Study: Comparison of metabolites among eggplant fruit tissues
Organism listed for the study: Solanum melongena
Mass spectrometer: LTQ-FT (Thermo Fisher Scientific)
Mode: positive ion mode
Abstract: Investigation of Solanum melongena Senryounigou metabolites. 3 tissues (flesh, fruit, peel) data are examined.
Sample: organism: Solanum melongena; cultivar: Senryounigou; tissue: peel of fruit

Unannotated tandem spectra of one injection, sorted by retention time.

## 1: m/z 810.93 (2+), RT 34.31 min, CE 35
308.25; 3 | 538.30; 2 | 665.91; 11 | 666.65; 8 | 671.82; 2 |
680.14; 63 | 681.08; 12 | 722.70; 18 | 723.47; 3 | 727.71; 8 |
728.62; 2 | 736.67; 100 | 737.50; 22 | 738.15; 3 | 780.48; 2 |
788.20; 18 | 789.14; 5 | 792.81; 5 | 793.47; 3 | 794.22; 5 |
994.41; 3 | 1065.56; 8 | 1066.50; 4 | 1164.57; 17 | 1165.61; 11 |
1166.74; 4 | 1221.67; 9 | 1222.65; 5 | 1223.74; 2 | 1358.81; 2

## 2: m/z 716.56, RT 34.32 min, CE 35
534.39; 14 | 535.45; 12 | 536.49; 2 | 552.09; 5 | 553.09; 3 |
696.38; 68 | 697.39; 100 | 698.40; 15

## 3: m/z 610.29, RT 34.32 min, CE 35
174.15; 4 | 195.18; 14 | 236.25; 6 | 348.31; 4 | 365.34; 8 |
366.41; 5 | 368.27; 8 | 380.38; 2 | 397.22; 100 | 398.30; 18 |
399.33; 2 | 435.72; 3 | 436.34; 14 | 448.27; 91 | 449.28; 19 |
450.35; 2 | 577.29; 20 | 578.32; 8 | 591.49; 2 | 592.40; 4

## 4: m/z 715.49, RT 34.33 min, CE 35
516.55; 2 | 534.42; 16 | 535.56; 4 | 552.22; 3 | 696.39; 100 |
697.44; 31

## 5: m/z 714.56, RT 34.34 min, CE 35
534.38; 18 | 696.35; 100

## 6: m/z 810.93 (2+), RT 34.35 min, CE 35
308.20; 3 | 421.34; 2 | 665.86; 10 | 666.55; 12 | 671.44; 3 |
679.89; 34 | 680.57; 29 | 681.50; 3 | 722.45; 8 | 723.35; 7 |
727.74; 5 | 736.64; 100 | 737.63; 23 | 788.21; 19 | 789.18; 4 |
792.83; 2 | 793.63; 5 | 794.42; 2 | 994.55; 5 | 995.67; 2 |
1065.60; 8 | 1066.61; 4 | 1164.60; 18 | 1165.60; 11 | 1166.60; 4 |
1221.66; 9 | 1222.72; 8 | 1223.68; 2

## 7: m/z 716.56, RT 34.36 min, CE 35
534.41; 14 | 535.43; 13 | 552.19; 5 | 553.20; 3 | 696.46; 83 |
697.43; 100 | 698.52; 15

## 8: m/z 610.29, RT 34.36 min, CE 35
174.22; 2 | 195.19; 17 | 224.26; 4 | 236.17; 7 | 336.21; 3 |
348.39; 2 | 365.24; 12 | 366.32; 5 | 368.29; 10 | 395.34; 4 |
397.24; 100 | 398.27; 24 | 399.29; 4 | 413.25; 2 | 434.20; 3 |
436.20; 10 | 437.26; 4 | 448.31; 90 | 449.37; 21 | 450.43; 3 |
577.31; 23 | 578.44; 8 | 579.36; 3 | 591.39; 2 | 592.36; 5

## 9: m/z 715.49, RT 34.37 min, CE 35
534.40; 14 | 535.50; 5 | 552.14; 4 | 696.38; 100 | 697.41; 31

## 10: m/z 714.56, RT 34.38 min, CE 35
516.64; 2 | 534.43; 17 | 552.19; 2 | 696.40; 100

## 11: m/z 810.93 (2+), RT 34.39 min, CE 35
308.30; 5 | 396.28; 2 | 421.40; 2 | 439.40; 3 | 555.33; 2 |
666.15; 21 | 667.15; 4 | 671.21; 2 | 680.10; 67 | 681.08; 12 |
722.62; 22 | 723.48; 4 | 727.58; 5 | 728.53; 3 | 736.63; 100 |
737.58; 21 | 788.12; 15 | 788.95; 3 | 792.81; 5 | 793.65; 5 |
994.59; 5 | 995.65; 2 | 1065.57; 10 | 1066.57; 5 | 1164.62; 19 |
1165.60; 14 | 1166.69; 6 | 1221.62; 12 | 1222.58; 5 | 1223.55; 3

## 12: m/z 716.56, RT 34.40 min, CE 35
534.44; 13 | 535.44; 14 | 552.20; 6 | 553.21; 2 | 696.42; 66 |
697.43; 100 | 698.47; 16

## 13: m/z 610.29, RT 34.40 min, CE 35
195.12; 20 | 196.17; 3 | 224.24; 2 | 236.32; 6 | 242.29; 2 |
348.23; 3 | 365.26; 13 | 366.35; 4 | 368.30; 9 | 369.38; 2 |
380.31; 2 | 395.36; 4 | 397.26; 95 | 398.41; 24 | 399.39; 3 |
434.38; 3 | 436.29; 14 | 437.33; 2 | 448.26; 100 | 449.30; 20 |
450.36; 5 | 577.33; 25 | 578.37; 7 | 592.20; 2

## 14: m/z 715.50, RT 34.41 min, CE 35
534.40; 17 | 535.41; 5 | 552.14; 5 | 696.38; 100 | 697.42; 27

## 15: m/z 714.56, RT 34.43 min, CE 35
516.53; 3 | 534.44; 17 | 696.41; 100

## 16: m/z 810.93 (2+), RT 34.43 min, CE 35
308.36; 5 | 421.35; 3 | 439.15; 3 | 456.35; 3 | 538.44; 2 |
555.46; 4 | 626.49; 2 | 666.17; 28 | 667.12; 6 | 671.58; 6 |
679.85; 53 | 680.67; 61 | 722.62; 24 | 723.74; 6 | 727.38; 4 |
728.15; 12 | 736.37; 93 | 737.12; 100 | 780.38; 4 | 788.20; 25 |
789.08; 5 | 792.80; 4 | 793.55; 14 | 994.53; 6 | 995.64; 4 |
1065.58; 15 | 1066.51; 8 | 1067.50; 3 | 1136.58; 2 | 1164.57; 32 |
1165.57; 17 | 1166.57; 5 | 1221.70; 13 | 1222.70; 11 | 1223.74; 3 |
1358.62; 2

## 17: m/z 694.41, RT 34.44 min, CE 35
243.35; 7 | 261.37; 17 | 263.30; 2 | 335.41; 17 | 353.26; 100 |
497.48; 17 | 514.06; 5 | 514.94; 33 | 595.54; 2 | 659.30; 7

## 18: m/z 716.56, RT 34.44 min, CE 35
534.36; 9 | 535.43; 14 | 536.47; 2 | 552.06; 4 | 553.21; 4 |
696.54; 51 | 697.48; 100 | 698.43; 23

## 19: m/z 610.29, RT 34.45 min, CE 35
174.25; 2 | 195.18; 17 | 236.20; 6 | 348.13; 7 | 365.19; 13 |
366.28; 5 | 368.21; 14 | 369.23; 3 | 395.23; 4 | 397.28; 98 |
398.33; 23 | 399.29; 5 | 404.24; 3 | 434.30; 3 | 436.28; 13 |
437.30; 2 | 448.22; 100 | 449.26; 23 | 450.35; 4 | 577.34; 22 |
578.44; 8 | 592.35; 3 | 593.43; 2

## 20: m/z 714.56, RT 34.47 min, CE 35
516.57; 2 | 534.47; 16 | 552.14; 2 | 696.39; 100

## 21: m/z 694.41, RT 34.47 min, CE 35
243.19; 10 | 261.27; 19 | 279.17; 2 | 317.34; 3 | 335.35; 13 |
353.35; 100 | 479.28; 4 | 485.07; 2 | 497.44; 17 | 513.88; 2 |
514.85; 30 | 515.63; 2 | 595.42; 4 | 659.17; 9

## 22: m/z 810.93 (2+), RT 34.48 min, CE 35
308.22; 3 | 439.20; 2 | 666.08; 18 | 666.91; 4 | 671.33; 2 |
680.13; 68 | 681.22; 14 | 722.50; 13 | 723.25; 9 | 727.68; 5 |
736.60; 100 | 737.60; 25 | 780.62; 3 | 788.13; 18 | 789.05; 6 |
792.81; 2 | 793.61; 6 | 994.55; 4 | 995.60; 2 | 1065.53; 7 |
1066.64; 3 | 1164.62; 20 | 1165.65; 14 | 1166.61; 6 | 1221.53; 11 |
1222.63; 8 | 1223.70; 3

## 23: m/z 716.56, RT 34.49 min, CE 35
534.46; 11 | 535.41; 13 | 536.46; 2 | 551.78; 2 | 552.41; 2 |
553.28; 2 | 696.39; 54 | 697.40; 100 | 698.51; 18

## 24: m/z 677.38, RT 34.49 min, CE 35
218.85; 19 | 259.43; 20 | 263.80; 8 | 270.09; 10 | 279.27; 7 |
281.28; 27 | 291.27; 39 | 305.43; 6 | 329.30; 9 | 335.68; 9 |
337.30; 6 | 352.72; 6 | 353.54; 58 | 405.34; 11 | 417.50; 28 |
419.24; 6 | 435.38; 100 | 453.46; 8 | 455.32; 19 | 466.24; 6 |
467.26; 75 | 479.55; 13 | 485.26; 29 | 497.48; 8 | 506.27; 8 |
515.41; 15 | 553.39; 37 | 558.45; 8 | 577.62; 8 | 582.71; 7 |
600.22; 11 | 622.42; 7 | 641.39; 16 | 647.36; 15 | 659.53; 33 |
664.80; 37

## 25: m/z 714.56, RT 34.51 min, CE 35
516.54; 3 | 534.43; 18 | 696.38; 100

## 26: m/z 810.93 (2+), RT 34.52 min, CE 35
456.37; 2 | 538.28; 2 | 665.93; 13 | 666.68; 12 | 667.57; 2 |
680.11; 69 | 681.19; 14 | 722.73; 13 | 723.52; 4 | 727.70; 4 |
728.64; 2 | 736.61; 100 | 737.51; 22 | 788.15; 17 | 789.01; 8 |
793.16; 8 | 794.10; 8 | 994.52; 5 | 995.48; 4 | 1065.55; 9 |
1066.54; 5 | 1067.37; 3 | 1164.61; 22 | 1165.64; 13 | 1166.67; 2 |
1221.66; 8 | 1222.75; 3 | 1223.69; 3

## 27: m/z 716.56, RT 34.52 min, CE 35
534.46; 12 | 535.41; 14 | 552.05; 5 | 553.13; 3 | 696.47; 65 |
697.43; 100 | 698.43; 17

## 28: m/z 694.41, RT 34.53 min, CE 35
243.27; 15 | 261.21; 14 | 335.40; 11 | 353.30; 100 | 479.30; 2 |
485.26; 3 | 497.30; 15 | 514.24; 8 | 514.90; 23 | 595.57; 3 |
597.39; 3 | 659.19; 8 | 675.59; 3

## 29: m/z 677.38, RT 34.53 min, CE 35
211.59; 2 | 235.15; 5 | 261.17; 11 | 281.39; 4 | 286.13; 7 |
289.35; 3 | 291.35; 21 | 305.50; 3 | 308.04; 3 | 310.20; 5 |
315.39; 26 | 335.36; 4 | 353.38; 41 | 392.42; 10 | 405.47; 20 |
417.21; 4 | 435.27; 37 | 448.98; 9 | 452.56; 5 | 453.27; 9 |
454.90; 9 | 457.30; 9 | 465.71; 20 | 467.25; 100 | 479.23; 14 |
484.92; 51 | 485.85; 17 | 497.48; 9 | 543.05; 3 | 568.25; 2 |
627.24; 12 | 628.92; 6 | 641.19; 20 | 641.86; 3 | 658.23; 3 |
659.29; 7

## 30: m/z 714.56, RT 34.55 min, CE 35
516.48; 2 | 534.43; 16 | 696.37; 100

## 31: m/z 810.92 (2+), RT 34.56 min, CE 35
308.31; 3 | 421.24; 2 | 439.29; 2 | 456.18; 3 | 665.82; 10 |
666.62; 7 | 671.16; 2 | 680.08; 58 | 681.05; 12 | 722.67; 16 |
723.61; 3 | 727.83; 6 | 736.65; 100 | 737.58; 16 | 788.25; 15 |
789.06; 5 | 792.86; 7 | 793.94; 9 | 994.53; 5 | 1065.63; 6 |
1066.66; 3 | 1164.62; 19 | 1165.57; 10 | 1166.61; 4 | 1221.70; 9 |
1222.82; 4

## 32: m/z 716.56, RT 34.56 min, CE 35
534.43; 14 | 535.40; 14 | 552.15; 4 | 553.18; 3 | 696.37; 74 |
697.39; 100 | 698.42; 18

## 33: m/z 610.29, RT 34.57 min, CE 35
174.25; 2 | 195.14; 15 | 224.25; 3 | 236.17; 7 | 348.24; 5 |
365.21; 11 | 366.14; 4 | 368.28; 8 | 369.39; 2 | 395.28; 3 |
396.40; 6 | 397.28; 94 | 398.27; 21 | 399.28; 4 | 434.24; 3 |
435.39; 2 | 436.25; 14 | 437.24; 3 | 448.29; 100 | 449.33; 22 |
450.35; 4 | 577.31; 23 | 578.29; 8 | 579.35; 2 | 591.32; 3 |
592.36; 3 | 593.37; 3

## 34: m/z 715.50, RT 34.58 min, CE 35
516.53; 2 | 534.46; 17 | 535.42; 5 | 552.21; 4 | 696.38; 100 |
697.48; 34

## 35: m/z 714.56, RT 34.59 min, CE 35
516.54; 3 | 534.42; 17 | 696.40; 100

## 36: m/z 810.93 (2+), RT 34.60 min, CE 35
308.25; 4 | 421.40; 3 | 439.25; 2 | 456.35; 3 | 538.43; 3 |
555.30; 3 | 609.38; 2 | 666.19; 25 | 667.08; 5 | 671.80; 4 |
679.82; 49 | 680.46; 31 | 681.07; 18 | 714.54; 3 | 722.64; 24 |
723.56; 3 | 727.70; 7 | 728.41; 4 | 736.41; 83 | 737.12; 100 |
780.51; 3 | 788.18; 26 | 789.04; 4 | 792.75; 4 | 793.50; 10 |
994.48; 6 | 995.61; 4 | 1065.58; 11 | 1066.55; 5 | 1136.67; 3 |
1164.62; 27 | 1165.64; 19 | 1166.56; 6 | 1221.62; 14 | 1222.62; 10 |
1358.70; 3

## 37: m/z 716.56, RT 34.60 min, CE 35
534.45; 14 | 535.42; 14 | 552.18; 3 | 553.17; 4 | 696.36; 74 |
697.39; 100 | 698.47; 13

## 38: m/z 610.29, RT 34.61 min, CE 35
174.20; 4 | 195.14; 15 | 224.35; 3 | 236.26; 8 | 336.35; 2 |
348.22; 4 | 365.23; 13 | 366.29; 4 | 368.24; 12 | 369.42; 3 |
380.34; 3 | 395.35; 3 | 396.57; 9 | 397.29; 100 | 398.30; 26 |
399.24; 4 | 404.27; 2 | 413.23; 3 | 434.23; 2 | 436.16; 15 |
437.25; 3 | 448.29; 98 | 449.33; 22 | 450.27; 3 | 577.33; 24 |
578.30; 9 | 591.42; 2 | 592.43; 4

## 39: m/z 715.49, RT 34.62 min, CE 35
534.43; 18 | 535.43; 5 | 552.05; 4 | 696.39; 100 | 697.40; 33

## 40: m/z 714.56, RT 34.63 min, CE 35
516.60; 2 | 534.42; 16 | 696.44; 100
